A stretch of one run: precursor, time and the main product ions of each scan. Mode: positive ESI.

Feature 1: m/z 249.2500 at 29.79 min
132.0909;100|118.1168;26|231.1536;10.

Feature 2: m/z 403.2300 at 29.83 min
283.2755;100|284.2756;29|329.1205;20|385.2768;11|384.3220;4|343.1305;4|361.1082;3.

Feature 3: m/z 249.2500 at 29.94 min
132.1395;100|118.1446;29|231.1562;12.

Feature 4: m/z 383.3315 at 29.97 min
365.2970;100|327.0723;27|323.2040;26|295.2949;14|253.2453;13|247.3138;12|325.1763;11|157.0956;11|301.2563;10|163.1401;10|337.3464;9|309.2684;8|347.2867;8|123.0984;8|239.2307;7|137.0443;7|341.1721;7|366.4075;6|211.1872;6|281.2568;6|267.1913;6|355.4192;6|191.1875;6|225.2010;6|135.1690;6|223.0950;6|251.0917;6|271.1744;5|181.1197;5|324.3430;5|339.2267;5|209.1271;5|109.1147;5|269.0965;5|81.1054;5|213.2243;5.

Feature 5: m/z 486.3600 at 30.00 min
283.2653;100|311.2997;87|265.1405;69|123.0422;63|106.0494;59|480.1217;59|271.8427;55|476.7531;52|441.6842;50|201.8430;48|109.0997;47|111.8414;45|151.1611;45|99.0529;44.

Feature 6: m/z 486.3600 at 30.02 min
399.2651;100|469.3202;60|468.3523;53|426.2377;19|401.1888;18|467.6719;14|398.3665;13|428.2875;12|477.9531;9|451.3721;9|450.1781;9|427.2103;7|283.2703;7|424.3754;6|311.2936;6|343.3246;5|400.0032;5|442.3195;5|477.2083;5|223.2211;5|396.3182;5|429.2502;4|459.4122;4|356.2693;4|423.3164;4|365.1904;4|267.2396;4|314.2672;4|295.1469;4|414.3073;4|387.3361;3|325.2481;3|444.3029;3|340.3081;3|366.2135;3|337.0223;3.

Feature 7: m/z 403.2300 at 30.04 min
283.2961;100|329.0957;27|284.2769;26|385.2582;14|384.3047;4|386.1931;4|343.2101;4.

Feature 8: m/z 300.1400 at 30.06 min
300.1435;100|283.1352;20|282.1073;17|199.0536;9|199.9904;8|240.1293;5|258.1130;4|254.2371;3|264.1935;3|272.1878;2|242.0655;2|256.1071;2|239.2780;2|241.0932;1|211.9998;1|194.1698;1|243.2320;1|259.1070;1|168.1576;1|257.1998;1|271.0866;1|197.0560;1|225.2850;1|155.0966;1|226.0790;1|244.1545;1|142.9798;1|229.2104;1|228.1459;1|137.1512;1|223.1326;1|187.1616;1|284.6924;1.

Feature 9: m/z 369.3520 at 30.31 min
243.2216;100|287.2368;69|161.1425;68|257.2072;65|233.2277;62|203.1932;55|259.2413;55|189.1800;54|135.1216;50|147.1032;47|273.2456;46|175.1613;46|215.1736;38|149.1524;35|229.2064;34|219.2344;29|247.2180;25|217.2011;24|205.2169;24|163.1568;19|201.1830;19|313.2907;19|285.2574;17|351.1420;17|245.1946;15|179.1936;14|95.1243;14|109.1214;13|271.2288;13|193.1837;12|121.0945;12|165.1568;12|123.1015;11|327.1272;11|299.3219;11|261.2996;10.

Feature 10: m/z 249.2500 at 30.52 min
132.1207;100|118.1373;27|231.1696;10.

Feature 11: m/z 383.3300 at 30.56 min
365.2642;100|323.1537;24|327.1112;23|253.2122;16|163.1564;13|247.2404;13|295.2073;12|325.2263;10|157.1838;9|239.1788;9|123.0439;9|366.1604;8|301.2658;8|309.1919;7|137.0804;7|251.0947;6|337.2271;6|338.9895;6|267.2035;5|271.3128;5|281.2223;5|175.1709;5|257.1994;5|197.1399;5|183.1376;5|311.3466;5|225.2650;5|81.0896;5|285.3045;4|223.1388;4|243.1491;4|181.0367;4|269.2303;4|195.0274;4|209.1129;4|347.1891;4.

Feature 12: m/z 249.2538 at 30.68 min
132.0980;100|118.1416;28|231.1404;11.

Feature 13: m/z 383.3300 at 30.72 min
365.2910;100|323.1196;27|327.1265;25|253.1479;20|247.2455;13|325.2824;13|295.2426;13|157.0993;12|309.1511;10|123.1442;9|337.2573;9|301.1895;9|283.1747;8|355.3185;8|271.1893;7|213.2352;7|341.1320;7|137.0754;7|267.2142;7|347.1834;7|364.6545;6|251.0756;6|366.2807;6|281.0903;6|324.3588;6|269.0892;6|257.2853;6|265.0907;5|211.1589;5|223.2165;5|95.1307;5|197.1875;5|285.2775;5|109.1440;5|227.1633;5.

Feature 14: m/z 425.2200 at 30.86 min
365.2096;100|407.3291;51|408.3966;22|367.2726;20|295.1579;15|389.1068;10|337.3169;9|237.2101;9|381.1616;8|293.2454;7|379.2808;7|209.1563;6|311.2141;6|366.1637;6|343.1169;6|307.2263;6|351.2845;6|223.1793;6|253.1573;6|325.2260;6|383.1517;6|267.1297;5|239.1965;5|251.1118;5|363.3972;5|281.1352;5|265.0380;5|369.2933;4|195.1142;4|321.2076;4|309.1876;4|347.2004;4|340.2347;4|263.1325;4|395.3907;4|181.1646;4.

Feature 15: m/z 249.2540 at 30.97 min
132.1187;100|118.1280;28|231.1673;10.

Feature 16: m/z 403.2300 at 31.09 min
283.2712;100|329.1725;33|284.2782;31|385.2771;17|384.3165;6|343.2381;4|386.2937;3|361.2132;3.

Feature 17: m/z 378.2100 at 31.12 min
360.2714;100|360.1066;81|97.0640;66|360.1968;60|321.1421;59|318.2787;59|317.1421;53|318.2497;51|258.7277;47|146.0496;46|319.1763;45|240.1360;45|209.8954;43|123.0797;42.

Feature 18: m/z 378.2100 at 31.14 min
360.1621;100|361.2521;63|318.2779;29|319.1161;24|343.1807;18|293.0029;17|320.2617;15|337.1285;13|248.1754;13|334.1446;12|115.0799;11|195.1572;11|336.1764;11|332.3322;10|123.1406;10|99.0757;9|156.9914;9|113.1166;9|141.1325;8|290.1556;8|101.0658;7|342.1327;7|196.1716;6|315.0753;6|276.2798;5|179.2059;5|231.2276;5|362.0334;5|321.2125;5|111.0469;4|260.2732;4|333.1245;4|246.1337;4|266.2318;4|89.0850;4|289.3194;4.

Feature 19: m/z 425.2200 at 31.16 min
365.1658;100|407.2571;46|408.2467;25|367.0987;17|295.1443;13|337.2646;12|406.4940;11|389.1286;7|237.2000;7|383.2372;7|281.2125;7|366.0644;6|181.0999;6|122.9979;6|311.2038;6|351.1716;6|343.2210;6|379.2993;6|325.2643;6|369.3101;5|251.0795;5|223.1246;5|323.2235;5|309.2300;5|136.9764;5|267.1444;5|321.2328;4|381.2153;4|253.1297;4|363.2915;4|293.1717;4|307.1380;4|209.1816;3|195.1313;3|235.1617;3|193.1828;3.

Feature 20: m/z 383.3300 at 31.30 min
365.2708;100|323.2429;26|327.2207;24|253.2088;20|295.1391;16|325.1761;13|247.2969;11|157.0726;11|309.1155;11|163.2044;10|239.2273;8|123.1567;7|301.2370;7|137.0970;7|281.1937;7|251.1068;7|347.3091;6|311.3147;6|211.2086;6|285.2874;6|213.1593;6|269.2285;6|341.2732;6|237.2206;5|267.1123;5|225.1696;5|283.2181;5|177.2043;5|223.2198;5|209.1596;5|337.2486;5|366.4212;5|107.0312;5|135.1287;4|245.2909;4|339.3393;4.

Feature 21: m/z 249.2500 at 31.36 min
132.1382;100|118.1378;30|231.2377;11.

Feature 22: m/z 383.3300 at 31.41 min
365.2951;100|327.1438;26|323.1583;24|253.1246;16|295.1282;14|325.1794;12|247.3024;11|157.1121;10|163.1945;9|239.0991;9|123.0892;8|251.1380;8|301.1538;7|225.1675;7|309.1653;7|137.0752;7|347.2772;7|311.2349;6|281.1606;6|223.1179;6|337.1668;6|213.1271;6|339.2204;6|285.2401;5|211.1834;5|209.0111;5|175.1856;5|366.2927;5|95.1331;5|197.1742;5|271.2367;5|355.3033;5|193.1108;5|257.2104;5|321.3402;5|267.1525;5.

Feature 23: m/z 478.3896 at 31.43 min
478.3827;100|461.3081;67|460.4390;48|418.3712;21|421.1477;19|419.2379;18|420.1605;15|443.2590;14|442.2954;11|393.2532;10|391.3607;9|434.2872;8|432.4040;7|469.2635;7|437.2419;6|435.2716;6|394.1776;6|348.3101;6|361.3064;6|433.3886;6|347.2198;5|415.3237;5|337.3703;5|321.2603;5|379.3048;5|157.0211;4|123.1157;4|365.3301;4|404.2532;4|363.2769;4|335.2297;4|307.2647;4|376.1335;3|333.2772;3|397.2429;3|403.3517;3.

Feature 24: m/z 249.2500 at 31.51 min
132.1206;100|118.1157;29|231.1592;11.

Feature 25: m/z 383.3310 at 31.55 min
365.2932;100|327.1271;26|323.2041;26|253.0588;17|157.1311;13|295.2062;13|247.2437;12|163.1459;10|325.1918;9|137.0724;9|239.2644;9|309.1560;8|341.2646;8|123.1502;8|301.2809;8|355.3216;7|269.1770;7|366.3846;6|267.1878;6|339.2384;6|191.1487;6|197.1769;6|283.1149;5|223.2526;5|337.2721;5|257.2174;5|165.2034;5|281.2622;5|347.3310;5|324.2383;5|243.1481;5|211.2317;4|311.1618;4|245.2944;4|95.1021;4|209.1423;4.

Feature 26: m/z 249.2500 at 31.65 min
132.1119;100|118.1210;28|231.1634;10.

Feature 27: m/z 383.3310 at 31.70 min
365.2462;100|327.1038;27|323.1965;26|295.1274;17|253.1237;16|157.0673;14|247.2213;11|301.2330;10|309.0742;10|325.2364;10|347.1893;9|123.1404;9|339.0457;9|239.1582;8|163.1665;8|337.3529;8|341.1607;7|366.2664;7|355.3924;7|267.2502;7|137.0891;6|269.0567;6|183.1445;6|211.2112;6|311.1807;6|251.1234;6|271.2837;5|193.1935;5|223.1362;5|177.1521;5|109.1157;5|283.2484;5|197.2478;5|257.2660;4|195.1165;4|171.1654;4.

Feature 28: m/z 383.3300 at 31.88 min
365.3170;100|327.0891;29|323.2329;27|295.1801;18|253.2662;18|247.3126;13|157.1934;13|325.2738;13|239.2196;10|137.1589;9|123.0651;9|347.2533;9|309.2715;8|366.3299;8|301.2485;7|311.2365;7|197.0980;7|251.1812;6|324.3377;6|237.2238;6|271.2490;6|337.2827;6|281.2129;5|355.4265;5|283.2182;5|341.2974;5|195.1820;5|257.2516;5|213.2373;5|225.2796;4|165.1575;4|339.4130;4|245.2194;4|227.1104;4|175.1294;4|211.1485;4.

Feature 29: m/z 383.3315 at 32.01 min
365.2433;100|327.0679;25|323.1208;24|253.1571;19|295.0372;15|157.0881;13|325.1821;11|247.2484;11|163.1491;10|239.2159;9|347.1257;9|123.0593;8|309.1778;8|251.1194;7|137.1381;7|301.2021;7|281.1814;7|271.2754;7|366.2348;7|337.2597;7|341.2518;7|175.1072;6|211.1299;6|355.3034;6|285.2272;6|311.2289;5|197.0966;5|339.2004;5|269.0845;5|225.1417;5|213.1718;5|324.1363;5|229.1863;5|107.0143;4.

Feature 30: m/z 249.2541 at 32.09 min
132.1188;100|118.1084;29|231.1153;10.

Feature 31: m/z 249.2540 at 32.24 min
132.1333;100|118.0965;26|231.2531;11.

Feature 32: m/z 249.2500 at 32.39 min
132.0957;100|118.1176;30|231.1281;11.

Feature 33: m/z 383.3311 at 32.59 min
383.3344;100|365.2914;13|323.2094;3|327.1204;3|253.0358;3|247.2943;2|295.2483;2|157.0854;1|325.2007;1|123.0790;1|163.1073;1|267.1891;1|309.1926;1|239.2618;1|137.0789;1|301.2569;1|223.1643;1|211.1764;1|347.2046;1|281.2733;1|341.2186;1|366.2437;1|195.0875;1|355.3362;1|251.1361;1|193.0906;1|324.3435;1|271.2946;1|237.0440;1|213.1837;1|175.1899;1|197.1098;1|364.3923;1|321.2160;1|107.0521;1|209.1342;1.

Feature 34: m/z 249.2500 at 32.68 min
132.1201;100|118.0919;28|231.1282;10.

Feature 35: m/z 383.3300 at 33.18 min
383.3282;100|365.2504;13|323.0930;3|327.1035;3|253.1843;2|295.0901;2|325.1807;2|247.2235;2|123.0999;1|137.0700;1|157.1352;1|337.3348;1|301.2170;1|211.2052;1|239.1941;1|366.2385;1|251.1862;1|283.2681;1|271.2665;1|267.1150;1|265.1691;1|193.1751;1|309.3004;1|339.2535;1|165.0999;1|355.3120;1|347.2431;1|281.2473;1|177.1723;1|243.1960;1|209.1151;1|269.1425;1|341.2714;1.

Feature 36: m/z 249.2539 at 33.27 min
132.1337;100|118.1320;26|231.1622;11.

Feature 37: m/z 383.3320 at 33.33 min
365.3131;100|327.0952;27|323.1484;23|295.2562;13|253.1206;13|157.2052;13|325.2560;10|239.2601;9|163.1922;9|309.2928;7|281.2223;7|301.2970;7|347.2918;7|267.2154;7|251.2068;7|123.0668;7|271.2361;6|341.3289;6|137.1222;6|366.2589;6|339.2942;6|257.1768;5|225.1476;5|337.2622;5|355.4056;5|95.1295;5|311.3168;5|223.1094;5|211.1695;5|181.1877;5|269.1826;5|285.3021;5|177.2237;4|213.2193;4|237.1758;4|183.1722;4.

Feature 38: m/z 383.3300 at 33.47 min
383.3335;100|365.2303;13|327.0324;4|323.0767;3|253.2113;2|247.1754;2|295.1654;1|157.1087;1|325.1668;1|301.1919;1|123.0778;1|137.1524;1|309.1035;1|267.0943;1|355.3141;1|183.1544;1|213.2000;1|347.2371;1|341.0728;1|337.3186;1|324.1765;1|239.1154;1|257.2262;1|95.1177;1|191.1872;1|243.1716;1|271.1771;1|193.1399;1|211.2069;1|366.1258;1|285.1472;1|339.1373;1|281.2875;1|225.1421;1|109.0096;1|81.0859;1.

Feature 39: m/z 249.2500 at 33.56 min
132.0745;100|118.1005;30|231.1240;11.

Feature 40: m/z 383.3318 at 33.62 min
365.2899;100|327.0481;29|323.1942;27|253.1276;22|295.1311;16|325.1661;12|247.2356;11|301.1670;10|137.0555;9|251.1134;8|157.0775;8|341.2363;8|366.3132;7|267.0579;7|309.1277;7|123.0962;6|183.0861;6|337.3676;6|271.1461;6|239.2445;6|281.1938;6|237.1805;6|211.1808;6|229.2008;5|347.2154;5|269.1878;5|175.2181;5|197.1009;5|243.2447;5|364.3271;4|264.9973;4|209.0397;4|283.2169;4|223.2153;4|151.1337;4|195.0871;4.

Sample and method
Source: Homo sapiens
MS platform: LTQ Velos ETD
Study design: Plasma lipidomics (LC-MS/MS) and metabolomics of patients with undiagnosed diseases and their family members, compared with a reference population of healthy individuals. Runs include blanks and NIST plasma and pooled QC samples across batches.
Method: LC-MS/MS lipidomics, positive mode
Material: blood plasma
Data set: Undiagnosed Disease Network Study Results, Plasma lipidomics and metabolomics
